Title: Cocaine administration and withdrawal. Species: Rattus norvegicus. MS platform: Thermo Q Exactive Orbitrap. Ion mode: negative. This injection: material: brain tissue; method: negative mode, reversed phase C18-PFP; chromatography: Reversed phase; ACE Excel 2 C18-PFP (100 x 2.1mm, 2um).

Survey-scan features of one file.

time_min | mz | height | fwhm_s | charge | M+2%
0.54 | 233.0 | 8.9e4 | 2 | 1 | 5
0.58 | 259.1 | 2.2e5 | 3 | 1 | -
0.58 | 147.0 | 2.1e5 | 3 | - | -
0.58 | 356.9 | 1.9e5 | 2 | 1 | -
0.58 | 117.0 | 1.2e5 | 2 | 1 | -
0.58 | 343.0 | 6.8e4 | 2 | - | -
0.58 | 560.0 | 4.0e4 | 2 | - | -
0.58 | 129.0 | 4.0e4 | 3 | - | -
0.59 | 96.9 | 7.0e5 | 2 | - | -
0.59 | 145.0 | 5.7e5 | 2 | - | -
0.59 | 171.0 | 4.6e5 | 3 | 1 | 2
0.59 | 268.9 | 3.8e5 | 2 | 1 | -
0.59 | 292.9 | 3.6e5 | 2 | - | -
0.59 | 300.1 | 3.6e5 | 2 | 1 | -
0.59 | 397.9 | 2.7e5 | 2 | - | -
0.59 | 366.8 | 2.5e5 | 2 | 1 | -
0.59 | 101.0 | 2.4e5 | 2 | - | -
0.59 | 390.7 | 1.3e5 | 2 | - | -
0.59 | 399.1 | 1.2e5 | 2 | - | -
0.59 | 454.7 | 1.2e5 | 2 | - | -
0.59 | 174.1 | 1.0e5 | 2 | - | -
0.59 | 495.7 | 1.0e5 | 2 | 1 | 11
0.59 | 430.9 | 7.1e4 | 3 | - | -
0.59 | 242.9 | 5.8e4 | 2 | - | -
0.59 | 472.0 | 5.6e4 | 2 | 1 | -
0.59 | 87.0 | 5.5e4 | 2 | - | -
0.59 | 464.6 | 5.3e4 | 2 | - | -
0.59 | 177.0 | 4.7e4 | 2 | - | -
0.59 | 188.1 | 5.5e4 | 2 | - | -
0.59 | 131.1 | 5.1e4 | 2 | - | -
0.59 | 770.5 | 5.1e4 | 2 | - | -
0.60 | 238.0 | 1.7e5 | 2 | - | -
0.60 | 518.9 | 8.1e4 | 4 | 1 | -
0.60 | 475.8 | 4.8e4 | 2 | 1 | -
0.60 | 378.0 | 4.6e4 | 3 | - | -
0.60 | 715.8 | 4.4e4 | 2 | - | -
0.60 | 616.7 | 4.0e4 | 3 | 1 | -
0.61 | 146.0 | 1.1e6 | 2 | - | -
0.61 | 140.0 | 4.5e5 | 2 | 1 | 2
0.61 | 258.0 | 3.3e5 | 2 | - | -
